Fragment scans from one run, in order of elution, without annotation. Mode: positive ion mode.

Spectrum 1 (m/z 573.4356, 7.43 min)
177.1293 2
184.0660 2
321.1612 2
333.1823 2
417.2435 3
429.3802 2
536.7037 3
570.4406 3
571.3891 2
573.4373 100

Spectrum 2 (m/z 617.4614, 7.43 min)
161.1318 6
252.1315 6
285.0762 6
301.1326 6
317.1806 24
333.1718 6
335.1816 9
363.2093 11
615.4257 18
617.4612 100

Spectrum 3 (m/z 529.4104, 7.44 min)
133.1025 4
171.1130 2
185.0736 2
185.1304 2
275.1625 3
400.7751 3
411.8977 3
527.3351 3
527.3847 4
529.4097 100

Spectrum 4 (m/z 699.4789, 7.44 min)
325.2579 8
337.1059 11
385.2273 7
401.2317 10
402.2272 8
403.2560 8
419.2482 7
695.4781 10
697.4564 26
699.4763 100

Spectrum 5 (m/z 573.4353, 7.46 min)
222.1357 6
235.0863 6
269.2183 6
317.1684 8
333.1650 9
477.3410 6
553.3595 7
567.2864 6
571.4030 13
573.4343 100

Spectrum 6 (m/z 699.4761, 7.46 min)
337.1054 12
363.2437 6
401.2297 13
427.2435 8
430.9417 6
483.3599 6
696.4736 8
696.5094 9
697.4610 13
699.4805 100

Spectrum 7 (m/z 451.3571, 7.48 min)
95.0871 65
107.0804 53
131.0850 71
174.1358 72
175.1456 66
187.1506 100
188.1510 65
199.1210 55
201.1576 69
437.3362 100

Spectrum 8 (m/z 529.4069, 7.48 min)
111.0744 7
119.0821 6
139.1100 7
161.1569 8
177.1688 8
187.1432 11
263.1838 7
527.3542 11
527.3914 12
529.4096 100

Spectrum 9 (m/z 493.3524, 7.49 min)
110.0624 16
216.8096 16
453.3319 100
454.3352 44
475.3269 15
490.4846 14
490.9604 15
491.2900 31
491.3389 19
493.3505 28

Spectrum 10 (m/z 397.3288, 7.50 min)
117.0690 8
120.1005 7
131.0588 9
140.0306 7
185.1407 8
301.1318 8
386.2159 8
391.2891 7
395.2997 7
397.3283 100

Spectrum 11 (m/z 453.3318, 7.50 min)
99.0024 12
131.0884 14
140.9994 12
154.1315 14
211.0190 16
213.1695 14
215.1902 12
227.1388 13
251.1152 13
453.3340 100

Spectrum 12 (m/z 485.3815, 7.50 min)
73.0740 6
187.0758 7
197.0134 6
236.8940 7
295.7388 6
329.1724 9
443.2007 7
483.3094 10
483.3526 13
485.3808 100

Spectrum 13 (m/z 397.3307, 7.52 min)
105.0657 7
107.0829 7
146.1023 8
161.1212 7
169.1078 8
227.2287 7
233.0961 8
318.3621 7
395.3177 11
397.3289 100

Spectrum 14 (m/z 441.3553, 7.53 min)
121.1093 11
149.0371 10
283.7811 10
359.2028 10
364.6501 9
399.3383 15
401.2081 11
439.3401 11
439.3954 11
441.3545 100

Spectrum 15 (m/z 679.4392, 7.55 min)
249.1123 10
365.1505 11
379.2725 10
385.2370 11
421.2435 9
491.3488 10
505.3519 23
677.4453 17
677.4530 33
679.4405 100

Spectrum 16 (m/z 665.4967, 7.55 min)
137.0060 6
315.1173 6
353.2332 18
409.2506 13
649.4343 7
662.4320 7
662.4660 12
663.4596 21
663.9349 7
665.4936 100

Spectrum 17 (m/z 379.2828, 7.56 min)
137.0467 14
149.0262 21
183.1657 11
224.0331 13
249.9732 13
281.0113 17
281.1744 100
282.1847 18
335.2013 12
379.2796 53

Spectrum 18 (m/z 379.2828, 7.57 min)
102.0928 11
114.9593 13
138.0584 12
149.0290 28
169.0471 11
196.2102 13
267.1671 18
281.1716 93
282.1792 25
379.2856 100

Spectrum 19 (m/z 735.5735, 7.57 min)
267.1542 4
281.1721 31
282.1743 4
379.2826 100
380.2859 30
381.2923 5
665.4934 4
666.4840 3
733.5341 4

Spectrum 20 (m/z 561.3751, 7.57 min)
110.0308 6
188.0469 4
205.0848 4
249.1104 15
249.8342 4
250.1136 7
306.1331 4
313.2727 4
315.2164 4
561.3774 100

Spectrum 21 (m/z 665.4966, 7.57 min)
105.0859 7
121.0136 6
307.1478 8
307.1967 8
353.2308 15
355.2245 6
595.3766 9
662.4838 11
663.4634 29
665.4955 100

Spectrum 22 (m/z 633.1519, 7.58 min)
268.1743 7
349.1959 9
475.3381 7
476.3458 10
606.0943 6
629.4205 7
630.3952 9
631.4065 9
631.4334 10
633.1524 100

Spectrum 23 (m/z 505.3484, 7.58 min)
135.1235 2
142.0685 3
177.0916 3
248.1179 2
296.2004 3
385.4032 2
421.2104 4
503.3241 4
503.3641 3
505.3481 100

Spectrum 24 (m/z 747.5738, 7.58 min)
267.1222 35
281.1708 22
282.1747 24
379.2821 95
380.2835 22
391.2793 100
392.2851 28
493.2369 21
561.3751 18
745.5172 15

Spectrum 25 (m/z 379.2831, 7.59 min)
109.0652 13
222.8884 12
224.9474 13
268.1712 11
281.1738 100
281.2317 11
282.1906 19
313.2066 12
347.1703 11
379.2829 41

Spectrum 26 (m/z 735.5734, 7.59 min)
281.1679 20
379.2837 100
380.2863 18
381.2852 7
665.4988 9
732.4568 9
732.4873 9
733.4791 16
733.5484 15
733.9663 7

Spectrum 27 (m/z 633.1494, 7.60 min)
55.0427 23
107.0869 30
139.0745 23
245.1390 25
266.1446 28
267.1452 24
375.2047 27
607.0643 24
611.4443 23
631.4200 100

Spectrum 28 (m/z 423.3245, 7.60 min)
105.0697 19
157.0931 18
192.9733 33
251.0962 19
254.2475 21
334.8296 17
366.2655 19
391.2805 29
421.2903 21
423.3252 100

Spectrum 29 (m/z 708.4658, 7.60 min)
337.1120 5
365.1346 9
379.3187 5
380.2888 6
401.2211 7
450.3137 6
483.3578 7
705.4677 30
706.4548 26
708.4654 100

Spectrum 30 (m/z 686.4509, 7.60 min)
209.0773 4
305.2102 3
325.1852 3
385.2326 5
385.2615 3
503.3327 5
682.4874 3
683.4405 32
684.4407 14
686.4493 100

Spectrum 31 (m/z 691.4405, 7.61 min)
123.0854 12
209.0781 31
435.1958 19
503.3364 15
504.3274 11
505.3535 24
655.4159 11
687.4531 18
689.4674 31
691.4480 100

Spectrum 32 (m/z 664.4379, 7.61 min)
169.0924 3
209.1188 3
353.2361 3
409.2560 3
498.3053 3
628.3892 4
644.5723 3
661.4625 12
662.4646 9
664.4383 100

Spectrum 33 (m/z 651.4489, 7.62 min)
111.0420 17
283.1159 19
395.2018 31
477.3362 16
493.3346 17
585.4077 19
586.4078 18
589.3725 22
649.4445 81
651.4525 100

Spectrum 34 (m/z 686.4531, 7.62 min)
385.2354 3
389.2114 4
433.2422 4
545.3980 4
667.3461 4
673.4677 4
683.4321 27
684.4411 20
684.6049 4
686.4511 100

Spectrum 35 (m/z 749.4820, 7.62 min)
267.1176 68
418.2246 21
559.3793 25
685.4791 22
745.5067 32
746.5446 23
746.5547 22
747.4782 45
747.5464 47
749.4929 100

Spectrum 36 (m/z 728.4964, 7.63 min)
469.2514 7
471.2600 7
483.3060 8
483.3825 7
484.3611 6
672.4339 6
725.4464 7
725.4929 12
726.4807 7
728.4940 100

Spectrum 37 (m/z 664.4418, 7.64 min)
265.1418 3
317.2218 3
523.3714 3
603.3928 2
648.5280 3
661.4585 16
662.4296 9
662.4761 10
662.5261 6
664.4407 100

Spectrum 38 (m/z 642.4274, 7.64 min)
137.0068 3
315.1542 3
317.1742 6
391.3117 3
584.3987 5
625.5753 3
626.5771 3
639.4150 20
640.4124 17
642.4276 100

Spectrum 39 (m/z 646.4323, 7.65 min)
121.0154 28
234.1510 25
256.1390 24
317.1691 51
472.2700 23
534.2961 22
642.9275 100
643.4301 70
643.9442 29
644.4233 43

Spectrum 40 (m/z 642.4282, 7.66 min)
121.0105 3
280.1549 3
317.1792 7
320.1451 3
401.2251 3
584.3898 3
586.4172 3
639.4075 24
640.4168 17
642.4304 100

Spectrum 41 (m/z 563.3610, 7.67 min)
151.0772 37
175.1083 29
179.0693 31
197.0863 33
451.2353 22
503.3504 30
560.4040 32
561.3851 51
561.3987 31
563.3663 100

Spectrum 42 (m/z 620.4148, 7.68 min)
291.1914 2
347.2319 2
361.2065 2
363.2137 2
367.2114 3
441.3687 2
617.3198 2
617.4545 11
618.4304 6
620.4161 100

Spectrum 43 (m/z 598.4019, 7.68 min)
210.1310 2
227.1306 2
301.1748 3
486.2012 2
541.4131 2
579.5583 3
586.7459 2
595.3863 19
596.3922 13
598.4034 100

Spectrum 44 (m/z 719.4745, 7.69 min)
211.0923 21
249.1090 13
295.1524 16
438.2211 14
531.3666 27
715.4734 14
716.4794 26
716.9716 19
717.4849 49
719.4720 100

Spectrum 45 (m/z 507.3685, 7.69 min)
127.0365 47
155.0704 72
243.1158 51
251.1270 48
287.1584 48
421.2255 44
422.2215 56
435.2345 47
505.3598 100
505.4116 45

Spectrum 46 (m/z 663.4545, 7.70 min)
209.0801 72
351.2140 33
407.2026 70
407.2314 33
477.3624 34
503.3367 43
660.4645 54
661.3411 34
661.3760 60
661.4825 100

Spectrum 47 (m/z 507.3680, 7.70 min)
111.0411 5
195.1041 6
271.1762 5
282.1897 5
381.1964 4
421.2429 6
422.2294 8
463.2750 5
505.3422 12
507.3614 100

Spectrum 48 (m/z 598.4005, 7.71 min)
121.0637 2
295.2885 2
303.1913 2
317.1736 2
321.2489 2
345.2071 2
449.3012 2
595.3859 19
596.3920 11
598.4024 100

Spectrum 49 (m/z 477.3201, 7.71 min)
103.1002 13
153.0520 52
185.0358 14
257.0461 15
287.2459 14
365.1921 29
366.1992 18
417.4939 15
475.3295 25
477.3254 100

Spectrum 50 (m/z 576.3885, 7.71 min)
307.1910 2
317.1814 6
319.1831 3
321.1728 2
333.1706 3
507.3662 4
573.4115 8
574.3929 3
574.4276 2
576.3881 100

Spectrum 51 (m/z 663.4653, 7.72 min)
95.0814 25
125.0964 55
211.0943 34
351.2228 54
409.2208 55
477.3566 57
505.3431 43
661.3740 39
661.4645 69
661.4753 100

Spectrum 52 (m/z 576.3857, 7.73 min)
210.1245 2
233.0764 5
317.1703 5
319.2243 2
320.1598 3
393.3021 5
439.0495 2
573.4019 10
574.4119 7
576.3867 100

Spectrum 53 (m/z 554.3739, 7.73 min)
234.1263 2
317.1707 2
351.1981 2
386.2354 2
465.2294 2
551.3807 26
551.6107 2
552.3884 21
552.5566 2
554.3750 100

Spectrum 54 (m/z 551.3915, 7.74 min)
127.0330 33
215.1172 26
232.0892 22
297.1836 25
341.2934 26
465.2349 23
513.4883 24
524.1635 22
547.3895 30
549.3669 100

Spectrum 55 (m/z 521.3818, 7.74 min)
107.0787 14
133.1041 12
193.1253 14
209.1125 13
214.0482 12
321.8592 12
366.3151 12
507.4134 23
518.3687 19
521.3777 100

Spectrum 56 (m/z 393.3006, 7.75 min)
152.9830 2
252.9646 2
261.1384 2
281.0504 2
281.0804 2
281.1741 20
282.1736 3
351.3168 2
391.2029 2
393.2971 100

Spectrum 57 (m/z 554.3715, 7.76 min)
185.1150 6
227.1342 4
304.1442 4
333.6731 4
391.2725 5
487.4051 5
551.3575 52
552.3572 31
552.4883 4
554.3712 100

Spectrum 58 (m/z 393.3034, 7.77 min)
82.9082 1
121.0276 3
149.0223 19
150.0304 2
267.7380 1
281.1725 15
281.2229 1
282.1753 4
285.9890 1
393.2979 100

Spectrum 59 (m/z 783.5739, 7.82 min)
281.1729 7
301.1390 12
393.2982 100
394.3011 25
395.3037 7
409.2722 4
413.2666 81
414.2690 18
780.5416 3

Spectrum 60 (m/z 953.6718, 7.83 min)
305.2487 2
428.2635 2
437.2724 2
463.2139 2
489.3625 4
492.3784 3
561.7485 2
586.3733 2
589.3984 3
953.6747 100

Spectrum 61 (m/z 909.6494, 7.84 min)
158.9650 2
168.0678 1
375.1985 1
393.2878 2
401.2468 1
537.3976 2
541.3895 1
906.5773 1
907.6215 1
909.6519 100

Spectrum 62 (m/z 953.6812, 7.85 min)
95.0891 3
126.8637 3
199.0902 3
393.3012 3
489.3563 4
575.3569 3
587.3933 4
629.4325 3
671.7876 3
953.6758 100

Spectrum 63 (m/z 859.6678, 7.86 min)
233.1150 100
234.1212 16
235.1244 10
393.2974 8
486.3626 6
489.3560 49
490.3633 24
491.3641 46
492.3805 11
493.4144 6

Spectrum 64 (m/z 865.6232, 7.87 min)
176.1434 1
219.0699 2
233.1168 2
235.1209 2
491.3769 3
492.3793 2
493.3825 2
497.3401 2
863.5913 3
865.6243 100

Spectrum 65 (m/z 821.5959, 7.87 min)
262.1268 1
393.3001 1
450.0469 1
451.3359 1
647.4967 1
812.6387 1
817.6021 1
818.5115 1
819.5528 4
821.5992 100

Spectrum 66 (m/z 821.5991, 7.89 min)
365.1440 1
393.2950 2
582.9379 1
757.5139 1
773.0037 1
818.5546 2
818.6176 1
819.5589 2
819.9284 1
821.5987 100

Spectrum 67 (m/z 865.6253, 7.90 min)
226.9540 4
393.2921 6
491.3738 9
492.3670 4
497.3357 4
779.5522 4
861.6157 4
863.0454 5
863.5930 5
865.6257 100

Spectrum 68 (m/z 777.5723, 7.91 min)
393.2985 2
394.2960 1
407.2886 2
407.3127 2
409.2818 1
521.3327 1
774.5266 2
774.9993 1
775.5246 2
777.5732 100

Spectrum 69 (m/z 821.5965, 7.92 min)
477.3586 3
565.3163 3
663.4495 4
800.5828 4
817.5287 4
818.5225 6
818.5598 6
819.0375 3
819.5587 6
821.5961 100

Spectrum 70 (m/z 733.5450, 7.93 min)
365.1343 9
366.1519 2
393.2964 7
394.2991 2
664.4396 1
730.4960 1
730.9938 2
731.5121 2
731.9694 2
733.5449 100

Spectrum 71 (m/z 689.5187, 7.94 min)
183.1015 1
318.2329 1
393.2937 2
409.2145 1
605.3788 1
686.4579 3
686.9501 2
687.4539 5
687.4937 3
689.5181 100

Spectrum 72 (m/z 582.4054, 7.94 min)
261.1653 3
383.7123 3
385.2469 3
393.2979 6
494.2974 3
496.3419 3
509.9229 3
579.4105 5
580.3892 4
582.4058 100

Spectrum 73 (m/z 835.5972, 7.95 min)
353.2271 22
393.2924 23
463.3246 12
465.3427 13
465.3710 15
647.4870 16
832.6378 13
833.5556 17
833.5948 18
835.5871 100

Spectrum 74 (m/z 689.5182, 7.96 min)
219.0679 1
321.1811 1
323.1345 1
364.3394 1
431.2097 1
686.4399 3
686.9542 2
687.4709 3
687.5311 1
689.5175 100

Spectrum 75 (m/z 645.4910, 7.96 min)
333.2057 2
345.2285 2
389.2359 1
391.1992 1
533.3195 1
561.3307 1
642.4263 3
642.9113 1
643.4539 2
645.4934 100

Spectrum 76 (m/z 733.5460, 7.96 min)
184.8868 3
365.1380 22
366.1419 8
393.2984 10
394.2962 8
395.3007 3
730.4749 4
730.9714 5
731.4989 8
733.5450 100

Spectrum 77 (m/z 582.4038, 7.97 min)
243.1789 3
294.3185 3
393.2888 3
512.3708 3
517.3865 3
579.3657 4
579.4167 6
580.3569 3
580.7011 3
582.4033 100

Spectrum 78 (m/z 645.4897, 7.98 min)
347.2169 1
361.2007 1
383.2469 1
393.2929 2
557.8515 1
561.3419 1
642.4208 3
642.9325 2
643.4435 3
645.4895 100

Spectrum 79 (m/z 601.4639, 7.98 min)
320.1946 2
345.1926 2
543.4616 2
590.9307 1
598.3869 2
598.4151 2
598.8909 2
599.4037 2
599.4846 2
601.4642 100

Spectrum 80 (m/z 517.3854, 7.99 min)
235.1276 31
261.1451 100
262.1450 28
263.1586 11
270.8703 11
381.2642 11
499.4274 11
514.4264 12
515.3715 31
517.3798 72

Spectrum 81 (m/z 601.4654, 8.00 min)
319.1849 1
345.2102 3
472.2750 1
533.3986 1
572.0030 1
598.4117 1
598.9014 1
599.4019 1
599.4367 2
601.4662 100

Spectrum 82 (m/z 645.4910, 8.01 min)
335.1902 2
347.2292 3
389.2153 2
419.2184 2
531.6382 2
642.4239 6
642.9229 2
643.4282 4
643.4710 4
645.4933 100

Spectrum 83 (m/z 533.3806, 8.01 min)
199.0978 10
219.0961 9
280.1452 9
303.1990 9
309.1696 8
363.3340 9
384.2141 9
393.2985 10
531.3673 12
533.3771 100

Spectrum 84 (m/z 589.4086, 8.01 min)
307.1901 31
308.1910 11
317.1642 13
319.1986 10
333.1683 11
334.1710 11
348.1902 9
587.3504 9
587.4284 12
589.4048 100

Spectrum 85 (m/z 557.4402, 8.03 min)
149.1151 1
216.2654 1
226.9445 1
282.2763 1
317.1779 1
492.4023 1
498.7618 1
554.3570 1
554.8701 1
557.4399 100

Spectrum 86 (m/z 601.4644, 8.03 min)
261.1560 2
345.2006 8
393.2882 2
513.1201 2
591.6005 2
598.3907 5
598.9097 3
599.3828 4
599.4479 6
601.4672 100

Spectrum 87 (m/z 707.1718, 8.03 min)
142.1258 9
249.1157 9
337.1037 40
338.1127 18
393.2925 10
448.2698 10
550.2903 8
705.0447 9
705.5096 18
707.1706 100

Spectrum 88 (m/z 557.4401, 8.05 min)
232.1778 2
301.1406 4
302.1481 3
303.1402 2
362.1381 2
554.3660 3
554.8758 4
555.3884 3
555.4339 4
557.4413 100

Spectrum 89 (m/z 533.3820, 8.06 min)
128.9824 7
275.1210 13
281.1819 8
394.3106 7
413.3965 7
469.3797 8
531.3622 13
531.3942 16
531.4261 9
533.3823 100

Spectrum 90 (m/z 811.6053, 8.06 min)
281.1850 5
315.1654 8
393.2993 100
394.3047 19
395.3019 5
425.3676 8
441.2989 56
442.2984 16
485.2906 5
809.5572 8

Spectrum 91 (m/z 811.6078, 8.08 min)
281.1743 6
315.1621 7
393.2998 100
394.2979 34
396.3120 4
441.2983 58
442.2980 21
445.3606 6
807.5428 4
809.5844 9

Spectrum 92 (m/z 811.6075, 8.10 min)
315.1512 9
353.2359 4
393.2992 100
394.3027 43
395.3048 11
441.2966 66
442.3047 25
443.3009 6
808.5754 6
809.5873 9

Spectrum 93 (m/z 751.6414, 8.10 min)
381.3345 100
382.3426 21
383.3473 5
393.3018 39
394.3087 13
747.4946 5
747.5294 4
748.5116 7
749.5201 15
749.9834 5

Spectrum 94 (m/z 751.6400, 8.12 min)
335.1827 6
381.3344 100
382.3389 28
383.3321 11
393.2966 53
394.2937 16
395.3093 7
748.5051 11
748.5438 6
749.5137 16

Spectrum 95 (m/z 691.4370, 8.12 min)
205.0820 56
233.0835 31
251.0930 37
319.1983 13
519.2899 16
631.4235 14
632.4219 15
688.4910 20
689.5144 100
691.4457 70

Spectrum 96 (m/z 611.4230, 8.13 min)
157.0907 3
255.2293 4
283.2567 8
393.2906 5
496.2860 3
607.4210 3
608.4219 21
609.4092 12
609.4635 6
611.4243 100

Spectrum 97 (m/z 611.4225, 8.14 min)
283.2693 4
359.1741 3
359.2257 3
394.3078 3
576.3846 3
607.3937 3
608.4100 4
609.4123 7
609.9091 3
611.4242 100

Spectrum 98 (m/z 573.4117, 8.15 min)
157.0878 3
285.3568 4
291.1518 5
315.1599 4
317.1732 100
318.1764 27
319.1841 8
571.4346 6
571.4417 7
573.4141 28

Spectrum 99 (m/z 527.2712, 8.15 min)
174.9728 6
233.1066 8
261.1426 7
303.1288 5
393.2778 6
393.3051 9
509.2647 5
525.3619 5
525.4923 5
527.2702 100

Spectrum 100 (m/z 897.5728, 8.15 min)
393.2973 100
394.3008 25
395.2971 4
527.2710 70
528.2755 23
529.2738 8
895.6371 3

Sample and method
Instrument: maXis
Study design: Swab samples were collected from a laptop surface and analysed by LC-MS/MS to profile surface chemistry.
Sample: run type: blank
Dataset: laptop v3
Tags: Laptop
